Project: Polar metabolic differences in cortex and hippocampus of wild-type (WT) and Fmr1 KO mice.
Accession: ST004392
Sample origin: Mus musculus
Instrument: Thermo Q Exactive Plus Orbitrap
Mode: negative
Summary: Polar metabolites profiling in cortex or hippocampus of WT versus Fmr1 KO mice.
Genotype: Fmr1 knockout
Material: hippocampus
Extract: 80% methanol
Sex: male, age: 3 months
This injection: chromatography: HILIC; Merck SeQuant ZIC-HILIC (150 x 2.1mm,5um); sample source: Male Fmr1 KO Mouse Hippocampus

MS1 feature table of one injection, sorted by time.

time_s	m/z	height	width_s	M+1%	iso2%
241	806.051	3.5e4	27	-	-
241	162.957	3.5e4	45	-	-
241	134.062	3.3e4	7	-	-
243	302.066	2.3e5	27	11	-
243	534.190	2.0e5	22	-	-
243	448.041	1.4e5	32	-	-
243	114.055	1.4e5	50	-	-
243	477.178	5.5e4	27	-	-
243	156.028	3.8e4	35	-	-
243	350.072	3.3e4	26	-	-
243	928.470	2.9e4	16	-	-
244	88.039	3.1e5	19	-	-
244	192.033	2.8e5	30	10	-
244	87.007	1.5e5	10	-	-
244	212.002	1.0e5	17	-	-
244	637.161	7.6e4	20	33	-
244	136.990	7.1e4	22	-	-
244	805.382	5.6e4	26	-	-
244	139.006	3.9e4	49	-	-
244	364.107	3.0e4	24	13	-
245	604.286	1.0e5	29	-	-
245	492.190	3.0e4	24	-	-
246	90.008	2.3e5	99	-	-
246	555.169	1.1e5	23	23	4
246	304.063	8.7e4	26	9	-
246	225.088	6.4e4	24	-	-
246	183.067	6.3e4	13	-	-
246	312.095	6.1e4	22	8	-
246	210.078	5.9e4	19	-	-
246	216.089	5.3e4	14	-	-
246	156.056	5.2e4	7	-	-
246	709.688	5.0e4	14	-	-
246	133.040	4.2e4	14	-	-
246	174.066	4.1e4	17	-	-
246	577.151	4.0e4	23	-	-
246	535.192	3.9e4	20	21	-
246	214.073	3.9e4	6	-	-
246	158.071	3.7e4	12	-	-
246	97.039	3.4e4	27	-	-
246	196.062	3.4e4	6	-	-
246	278.115	3.0e4	10	-	-
247	304.045	1.2e5	29	-	-
247	281.099	8.3e4	3	-	-
247	116.958	6.0e4	46	-	-
247	232.925	3.9e4	3	-	-
247	344.038	3.2e4	33	-	-
249	309.113	1.5e5	48	-	-
249	493.186	1.0e5	20	-	-
249	222.077	6.7e4	26	-	-
249	504.222	4.7e4	26	-	-
249	102.000	3.1e4	9	-	-
250	485.201	1.6e5	22	22	-
250	188.092	6.0e4	48	-	-
250	134.096	4.0e4	14	-	-
250	220.101	3.8e4	21	-	-
251	87.007	3.0e5	7	-	-
251	103.039	2.2e5	30	-	-
251	92.024	1.9e5	23	-	-
251	217.119	1.8e5	32	-	-
251	128.941	1.5e5	16	-	-
251	82.040	1.2e5	17	-	-
251	134.041	1.2e5	6	-	-
251	96.055	6.1e4	10	-	-
251	130.938	5.4e4	13	-	-
251	108.055	5.2e4	12	-	-
251	134.071	5.1e4	7	-	-
251	111.055	5.1e4	9	-	-
251	134.061	3.9e4	6	-	-
251	194.905	3.3e4	26	-	-
251	344.146	3.1e4	32	-	-
253	258.146	5.8e4	26	-	-
254	160.097	8.9e4	29	-	-
254	218.114	3.8e4	13	-	-
254	325.108	3.5e4	30	-	-
256	189.033	9.1e4	26	-	-
256	134.052	6.8e4	6	-	-
256	215.103	5.6e4	50	-	-
256	718.028	4.0e4	9	-	-
256	223.075	3.8e4	23	-	-
256	164.082	3.3e4	9	-	-
256	134.055	3.2e4	12	-	-
256	127.050	3.0e4	12	-	-
257	213.185	6.8e4	358	-	-
257	155.045	4.1e4	25	-	-
257	84.008	3.2e4	52	-	-
259	129.091	2.1e5	111	-	-
259	110.974	9.8e4	7	-	-
259	200.002	4.8e4	16	-	-
259	438.218	3.3e4	23	-	-
259	144.110	3.0e4	23	-	-
260	112.050	3.0e5	4	-	-
260	322.077	1.4e5	39	11	-
260	237.055	3.5e4	23	-	-
262	121.040	2.9e5	19	-	-
262	105.045	1.9e5	12	-	-
262	133.051	1.6e5	7	-	-
262	437.214	1.2e5	30	-	-
262	104.016	1.0e5	19	-	-
262	177.077	7.5e4	7	-	-
262	156.056	5.5e4	7	-	-
262	200.093	5.4e4	10	-	-
262	228.089	4.6e4	6	-	-
262	184.062	4.5e4	7	-	-
262	805.717	4.3e4	9	-	-
262	445.200	3.8e4	27	-	-
262	237.089	3.5e4	7	-	-
262	218.113	3.4e4	12	-	-
262	239.105	3.3e4	7	-	-
263	121.028	2.5e5	30	-	-
263	120.056	2.4e5	12	-	-
263	130.040	1.9e5	9	-	-
263	121.051	1.9e5	12	-	-
263	131.035	1.9e5	10	-	-
263	171.067	1.8e5	12	-	-
263	157.051	1.7e5	9	-	-
263	118.040	1.7e5	12	-	-
263	134.035	1.6e5	12	-	-
263	136.050	1.5e5	7	-	-
263	163.062	1.5e5	22	-	-
263	150.066	1.5e5	7	-	-
263	159.067	1.4e5	12	-	-
263	122.035	1.3e5	6	-	-
263	123.055	1.3e5	23	-	-
263	186.078	1.2e5	12	-	-
263	147.067	1.2e5	12	-	-
263	175.062	1.0e5	12	-	-
263	124.050	8.8e4	12	-	-
263	146.071	8.7e4	12	-	-
263	189.077	8.6e4	13	-	-
263	144.056	8.4e4	13	-	-
263	162.066	8.3e4	17	-	-
263	198.078	8.0e4	13	-	-
263	149.046	7.1e4	6	-	-
263	172.062	6.7e4	10	-	-
263	213.089	6.6e4	6	-	-
263	138.066	6.6e4	7	-	-
263	173.046	6.5e4	9	-	-
263	160.051	6.3e4	12	-	-
263	187.062	6.3e4	20	-	-
263	202.073	5.8e4	13	-	-
263	133.040	5.8e4	12	-	-
263	183.067	5.7e4	10	-	-
263	119.024	5.2e4	9	-	-
263	161.045	5.2e4	14	-	-
263	400.054	5.2e4	28	-	-
263	151.983	5.0e4	17	-	-
263	108.055	4.8e4	10	-	-
263	99.019	4.4e4	4	-	-
263	196.062	4.3e4	7	-	-
263	135.055	4.2e4	13	-	-
263	111.055	4.1e4	12	-	-
263	134.071	4.1e4	10	-	-
263	188.056	4.1e4	39	-	-
263	204.913	3.5e4	39	-	-
263	164.082	3.2e4	10	-	-
263	215.067	3.1e4	19	-	-
263	191.057	3.1e4	9	-	-
263	166.061	3.1e4	14	-	-
263	135.029	3.0e4	17	-	-
264	321.081	3.7e4	38	-	-
266	240.085	7.9e4	25	-	-
266	218.114	3.4e4	10	-	-
267	91.029	1.5e5	6	-	-
267	249.055	8.6e4	26	16	-
267	188.939	3.6e4	23	-	-
267	219.101	3.3e4	37	-	-
269	132.056	3.2e5	7	-	-
269	185.012	5.4e4	22	-	-
269	215.128	3.8e4	58	-	-
269	95.024	2.9e4	14	-	-
270	73.028	1.3e5	42	-	-
270	218.094	3.7e4	22	-	-
270	251.079	3.6e4	23	-	-
270	131.070	3.2e4	39	-	-
270	155.001	3.2e4	16	-	-
272	220.107	6.1e4	30	-	-
272	144.029	4.3e4	26	-	-
272	135.029	3.1e4	13	-	-
273	71.012	9.1e4	26	-	-
275	100.984	3.1e4	82	-	-
276	110.035	4.3e4	20	-	-
276	112.970	3.6e4	19	-	-
276	470.159	3.5e4	16	23	-
277	112.022	1.5e5	7	-	-
277	355.045	9.7e4	12	-	-
277	463.177	8.2e4	15	17	-
277	142.050	8.2e4	39	-	-
277	79.956	3.7e4	10	-	-
277	134.071	3.2e4	19	-	-
277	74.992	3.0e4	53	-	-
279	121.028	2.5e5	4	-	-
279	148.050	1.1e5	4	-	-
279	172.062	6.4e4	7	-	-
282	213.089	5.1e4	9	-	-
282	167.001	4.8e4	17	-	-
282	124.006	4.6e4	36	-	-
282	174.066	3.4e4	9	-	-
283	180.033	9.1e4	49	-	-
283	280.042	5.8e4	21	-	-
283	166.024	4.2e4	13	-	-
